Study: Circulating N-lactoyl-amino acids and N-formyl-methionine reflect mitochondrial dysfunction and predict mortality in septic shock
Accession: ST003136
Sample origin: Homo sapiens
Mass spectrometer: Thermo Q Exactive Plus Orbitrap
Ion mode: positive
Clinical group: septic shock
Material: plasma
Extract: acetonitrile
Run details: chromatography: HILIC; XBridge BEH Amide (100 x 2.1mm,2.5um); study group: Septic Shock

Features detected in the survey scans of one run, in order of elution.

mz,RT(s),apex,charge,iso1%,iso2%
929.066,353,7.6e5,-,-,-
541.034,353,6.9e5,-,-,-
634.975,353,6.6e5,-,-,-
603.034,353,6.4e5,-,-,-
269.050,353,5.8e5,-,-,-
816.020,353,5.7e5,-,-,-
798.981,353,5.4e5,-,-,-
511.970,353,4.4e5,-,-,-
187.081,353,4.3e5,-,-,-
371.020,353,4.1e5,-,-,-
187.024,353,3.9e5,-,-,-
352.145,353,3.7e5,-,-,-
839.982,353,3.6e5,-,-,-
105.581,353,2.9e5,-,-,-
898.024,353,2.1e5,-,-,-
543.014,355,1.5e6,-,-,-
611.013,355,1.4e6,-,-,-
581.992,355,1.3e6,-,-,-
523.097,355,1.2e6,-,-,-
789.023,355,1.2e6,-,-,-
847.065,355,1.2e6,-,-,-
687.103,355,1.1e6,-,-,-
652.015,355,1.0e6,-,-,-
734.019,355,1.0e6,-,-,-
605.100,355,9.5e5,-,-,-
499.990,355,9.4e5,-,-,-
377.028,355,9.3e5,-,-,-
871.025,355,9.0e5,-,-,-
540.991,355,8.8e5,-,-,-
359.091,355,8.2e5,-,-,-
693.016,355,8.0e5,-,-,-
663.996,355,7.8e5,2,42,-
488.009,355,7.4e5,-,-,-
552.971,355,6.3e5,-,-,-
253.015,355,6.3e5,-,-,-
857.022,355,5.9e5,-,-,-
745.998,355,5.3e5,-,-,-
611.515,355,5.1e5,-,-,-
675.975,355,4.9e5,-,-,-
593.973,355,4.7e5,-,-,-
722.037,355,3.9e5,-,-,-
734.520,355,3.7e5,-,-,-
730.980,355,3.4e5,-,-,-
824.970,355,2.3e5,-,-,-
269.987,355,2.3e5,-,-,-
828.000,356,4.0e5,1,50,-
400.989,356,3.4e5,-,-,-
880.983,356,2.7e5,-,-,-
187.012,356,2.4e5,-,-,-
269.035,356,2.1e5,-,-,-
282.043,357,1.5e6,-,-,-
528.053,357,6.8e5,-,-,-
446.049,357,6.6e5,-,-,-
610.055,357,6.5e5,-,-,-
304.026,357,3.0e5,-,-,-
399.033,358,1.1e6,-,-,-
481.036,358,9.9e5,-,-,-
478.025,358,8.7e5,-,-,-
563.038,358,8.7e5,-,-,-
257.009,358,6.1e5,-,-,-
337.981,358,5.6e5,-,-,-
110.071,358,5.1e5,-,-,-
645.042,358,4.7e5,-,-,-
587.000,358,4.3e5,-,-,-
583.991,358,3.3e5,-,-,-
727.044,358,2.6e5,-,-,-
486.989,358,2.5e5,-,-,-
524.953,358,2.1e5,-,-,-
442.950,358,2.0e5,-,-,-
109.060,359,1.4e6,-,-,-
232.017,359,1.2e6,-,-,-
106.050,359,8.6e5,-,-,-
104.981,359,7.0e5,-,-,-
560.029,359,6.5e5,-,-,-
422.994,359,6.1e5,-,-,-
446.995,359,4.3e5,-,-,-
504.997,359,3.9e5,-,-,-
419.984,359,3.7e5,-,-,-
186.966,359,3.7e5,-,-,-
135.003,359,3.1e5,-,-,-
269.039,359,2.5e5,-,-,-
423.033,360,1.1e6,-,-,-
362.095,360,1.1e6,-,-,-
505.037,360,1.0e6,-,-,-
587.040,360,6.5e5,-,-,-
268.971,360,5.3e5,-,-,-
281.009,360,5.0e5,-,-,-
364.992,360,3.8e5,-,-,-
642.031,360,3.3e5,-,-,-
104.998,361,1.0e6,-,-,-
128.948,361,8.7e5,-,-,-
332.106,361,5.0e5,-,-,-
109.026,361,4.9e5,-,-,-
199.006,361,4.8e5,-,-,-
427.945,361,2.7e5,-,-,-
239.064,363,1.2e6,-,-,-
239.014,363,5.8e5,-,-,-
140.068,363,4.1e5,-,-,-
212.972,363,2.7e5,-,-,-
770.965,363,1.9e5,-,-,-
